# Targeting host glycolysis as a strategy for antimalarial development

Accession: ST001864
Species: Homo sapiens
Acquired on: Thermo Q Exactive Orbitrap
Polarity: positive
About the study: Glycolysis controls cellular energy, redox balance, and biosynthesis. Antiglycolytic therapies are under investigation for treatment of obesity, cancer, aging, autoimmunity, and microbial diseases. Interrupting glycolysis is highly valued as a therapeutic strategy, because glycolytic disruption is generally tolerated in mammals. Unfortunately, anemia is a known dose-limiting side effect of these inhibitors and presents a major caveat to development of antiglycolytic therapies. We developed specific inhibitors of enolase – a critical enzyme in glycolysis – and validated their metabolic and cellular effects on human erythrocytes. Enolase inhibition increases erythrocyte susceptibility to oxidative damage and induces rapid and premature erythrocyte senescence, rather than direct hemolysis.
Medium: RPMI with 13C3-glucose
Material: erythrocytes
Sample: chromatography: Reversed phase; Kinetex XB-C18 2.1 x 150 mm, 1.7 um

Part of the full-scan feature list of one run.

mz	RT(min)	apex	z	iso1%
369.250	1.13	2.0e5	-	-
414.215	1.13	1.4e5	-	-
157.134	1.14	3.4e5	-	-
172.031	1.14	3.2e5	-	-
242.099	1.14	2.1e5	-	-
187.031	1.15	3.3e5	-	-
100.511	1.15	3.2e5	-	-
768.215	1.15	3.0e5	-	-
392.157	1.15	3.0e5	-	-
176.972	1.15	3.0e5	-	-
191.040	1.15	2.7e5	-	-
159.969	1.15	2.5e5	-	-
171.993	1.15	2.3e5	-	-
154.990	1.15	2.3e5	-	-
125.961	1.15	1.4e5	-	-
198.085	1.16	3.7e5	-	-
454.162	1.16	3.3e5	-	-
309.130	1.16	2.5e5	-	-
145.097	1.17	3.1e5	-	-
163.978	1.17	2.9e5	-	-
216.064	1.17	2.9e5	-	-
205.082	1.17	2.8e5	-	-
200.044	1.17	2.4e5	-	-
124.040	1.17	2.2e5	-	-
237.048	1.17	1.9e5	-	-
157.122	1.17	1.7e5	-	-
127.087	1.18	3.6e5	-	-
330.582	1.18	3.2e5	-	-
239.553	1.18	3.1e5	-	-
187.108	1.18	3.0e5	-	-
75.056	1.18	3.0e5	-	-
115.051	1.18	2.7e5	-	-
312.609	1.18	2.6e5	-	-
207.175	1.18	1.8e5	-	-
195.080	1.18	1.6e5	-	-
532.126	1.18	1.4e5	-	-
102.092	1.19	3.5e5	-	-
73.066	1.19	3.3e5	-	-
87.045	1.19	3.2e5	-	-
139.112	1.19	3.1e5	-	-
128.071	1.19	3.0e5	-	-
143.107	1.19	2.8e5	-	-
101.080	1.19	2.8e5	-	-
321.100	1.19	2.5e5	-	-
177.055	1.19	2.5e5	-	-
127.076	1.19	2.4e5	-	-
99.056	1.19	2.3e5	-	-
173.092	1.19	2.1e5	-	-
238.048	1.19	2.0e5	-	-
95.017	1.19	1.8e5	-	-
177.164	1.19	1.8e5	-	-
161.092	1.19	1.8e5	-	-
141.091	1.19	1.7e5	-	-
171.138	1.19	1.6e5	-	-
216.123	1.21	3.4e5	-	-
127.112	1.21	3.0e5	-	-
89.060	1.21	2.9e5	-	-
129.128	1.21	2.7e5	-	-
126.055	1.21	2.6e5	-	-
153.128	1.21	2.5e5	-	-
141.066	1.21	2.3e5	-	-
99.081	1.21	2.2e5	-	-
111.056	1.21	1.6e5	-	-
97.065	1.21	1.5e5	-	-
138.998	1.38	2.1e5	-	-
259.939	1.40	2.2e5	-	-
181.970	1.40	2.0e5	-	-
232.961	1.40	1.5e5	-	-
166.489	1.41	2.2e5	-	-
273.955	1.41	2.2e5	-	-
265.978	1.42	2.2e5	-	-
242.983	1.42	2.1e5	-	-
378.961	1.42	2.0e5	-	-
406.005	1.42	1.6e5	-	-
297.963	1.43	3.6e5	-	-
168.918	1.43	3.2e5	-	-
212.059	1.43	2.0e5	-	-
217.014	1.43	1.8e5	-	-
212.955	1.43	1.7e5	-	-
227.957	1.43	1.7e5	-	-
135.928	1.43	1.5e5	-	-
219.010	1.44	3.4e5	-	-
236.975	1.44	3.3e5	-	-
140.010	1.44	2.9e5	-	-
212.934	1.46	3.3e5	-	-
258.955	1.46	2.1e5	-	-
154.947	1.46	2.0e5	-	-
129.490	1.46	1.8e5	-	-
117.103	1.48	3.3e5	-	-
327.883	1.48	1.4e5	-	-
115.095	1.49	1.5e5	-	-
157.045	1.50	3.1e5	-	-
274.966	1.54	3.4e5	-	-
213.959	1.55	3.3e5	-	-
197.945	1.55	2.8e5	-	-
152.074	1.55	2.6e5	-	-
237.960	1.55	2.3e5	-	-
170.955	1.55	1.2e5	-	-
259.958	1.55	1.1e5	-	-
193.954	1.56	3.4e5	-	-
